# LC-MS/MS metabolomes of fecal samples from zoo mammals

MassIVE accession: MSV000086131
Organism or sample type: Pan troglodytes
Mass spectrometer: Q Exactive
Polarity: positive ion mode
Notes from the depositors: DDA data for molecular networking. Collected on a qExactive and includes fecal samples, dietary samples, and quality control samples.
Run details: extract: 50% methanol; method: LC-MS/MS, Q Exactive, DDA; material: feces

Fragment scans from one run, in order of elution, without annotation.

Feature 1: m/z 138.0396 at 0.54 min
56.9651 23
82.0139 2
84.0806 9
84.9597 44
85.0134 2
100.0243 8
101.0251 2
102.9702 6
103.0241 7
115.0240 40
128.9508 2
133.0346 100
134.0355 2
138.0398 2

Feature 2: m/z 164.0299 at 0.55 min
82.0137 5
100.0242 27
105.0215 13
107.0007 3
118.0348 10
123.0317 6
133.0163 4
133.0342 3
135.0317 100
136.0350 7
153.0423 36
154.0457 3
158.0478 3
164.0300 13

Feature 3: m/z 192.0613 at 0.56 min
82.0140 1
86.9929 1
100.0243 6
105.0033 2
110.0087 14
118.0348 1
128.0192 100
128.0704 1
129.0203 1
146.0298 15
148.9896 1
151.0354 4
164.9846 8

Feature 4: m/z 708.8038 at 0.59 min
80.9479 18
96.9218 100
98.9189 27
112.8957 71
114.8931 37
206.8947 9
222.8676 18
224.8657 9
270.7975 18
272.7943 22
302.8293 20
304.8252 12
318.8018 14
320.8004 14

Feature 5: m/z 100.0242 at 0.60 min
55.0544 5
80.9479 100
82.0135 8
82.9448 56
100.0243 33

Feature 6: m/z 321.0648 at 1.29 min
149.0122 6
154.9822 2
162.9888 2
164.9846 2
172.9522 5
172.9928 5
191.0491 2
199.0079 15
211.0081 18
228.0229 2
228.9767 33
229.0183 100
246.9789 35
247.0270 2

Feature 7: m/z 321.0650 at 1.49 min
164.9834 2
172.9924 2
184.0279 2
191.0228 6
199.0076 14
209.0604 2
211.0080 15
221.0106 15
228.0221 2
228.9718 14
228.9760 14
229.0184 100
246.9788 22
247.0283 2

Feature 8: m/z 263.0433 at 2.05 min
84.0808 5
131.0013 5
149.0122 13
164.9848 15
167.0231 2
170.9955 11
189.0069 100
207.0174 55
212.0228 2
217.0969 2
244.1001 13
245.0319 11
245.1031 2
263.0439 30

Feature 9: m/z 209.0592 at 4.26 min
84.9597 31
102.9702 4
123.0232 21
125.9862 9
133.0076 9
135.0231 75
143.9966 9
149.0596 20
153.0337 25
161.0388 9
173.0388 41
191.0495 7
191.0701 10
209.0598 100

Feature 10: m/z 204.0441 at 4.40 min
97.0072 2
121.9578 21
125.0024 2
133.0075 4
139.9686 4
139.9816 3
145.0075 34
151.0182 8
162.0305 4
163.0179 100
181.0286 44
186.0341 4
192.1158 2
204.0452 3

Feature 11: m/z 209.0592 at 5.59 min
84.9596 100
102.9701 15
117.9594 7
123.0231 12
125.9537 6
125.9862 35
133.0075 6
135.0231 53
143.9967 28
153.0337 18
161.0387 6
173.0388 30
191.0497 6
209.0598 72

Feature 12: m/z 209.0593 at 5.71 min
84.9597 100
102.9702 15
117.9595 7
123.0234 9
125.9540 4
125.9862 31
135.0232 40
143.9968 29
153.0338 14
161.0392 4
167.0128 4
173.0389 22
191.0494 4
209.0598 52
